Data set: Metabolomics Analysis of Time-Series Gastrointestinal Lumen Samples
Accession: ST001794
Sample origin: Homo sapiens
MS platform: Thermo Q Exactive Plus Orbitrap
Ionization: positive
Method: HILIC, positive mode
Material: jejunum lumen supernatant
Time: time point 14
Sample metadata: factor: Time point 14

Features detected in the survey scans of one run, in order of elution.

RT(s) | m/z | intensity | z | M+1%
62 | 141.1276 | 2.7e5 | - | -
62 | 210.1858 | 2.6e5 | - | -
63 | 310.3110 | 2.2e6 | 1 | 21
63 | 264.2540 | 2.1e6 | 1 | 16
63 | 123.1170 | 1.9e6 | 1 | 8
63 | 242.1755 | 1.6e6 | - | -
63 | 227.1648 | 1.4e6 | 1 | 20
63 | 84.5837 | 1.3e6 | - | -
63 | 128.1072 | 1.3e6 | - | -
63 | 334.3109 | 8.3e5 | - | -
63 | 121.1014 | 8.2e5 | - | -
63 | 147.1171 | 7.6e5 | - | -
63 | 227.1783 | 6.9e5 | - | -
63 | 126.0916 | 6.3e5 | - | -
63 | 444.3802 | 6.1e5 | - | -
63 | 249.2067 | 5.5e5 | - | -
63 | 430.3644 | 4.7e5 | - | -
63 | 67.0544 | 4.5e5 | - | -
63 | 340.3223 | 4.5e5 | - | -
63 | 184.1700 | 4.4e5 | - | -
63 | 212.1651 | 4.0e5 | - | -
63 | 142.1230 | 3.9e5 | - | -
63 | 647.6462 | 3.9e5 | - | -
63 | 165.1279 | 3.7e5 | - | -
63 | 673.6617 | 3.7e5 | - | -
63 | 186.1492 | 3.4e5 | - | -
63 | 432.2965 | 3.2e5 | - | -
63 | 292.2853 | 3.1e5 | - | -
63 | 250.1787 | 3.0e5 | - | -
63 | 417.2649 | 3.0e5 | - | -
63 | 229.1942 | 2.9e5 | - | -
63 | 227.1283 | 2.8e5 | - | -
63 | 145.1014 | 2.8e5 | - | -
63 | 174.1406 | 2.6e5 | - | -
63 | 139.1120 | 2.4e5 | - | -
63 | 192.1388 | 1.5e6 | - | -
63 | 216.1599 | 1.5e6 | - | -
63 | 417.3689 | 8.9e5 | 1 | 16
63 | 135.1171 | 8.3e5 | - | -
63 | 181.1227 | 8.1e5 | - | -
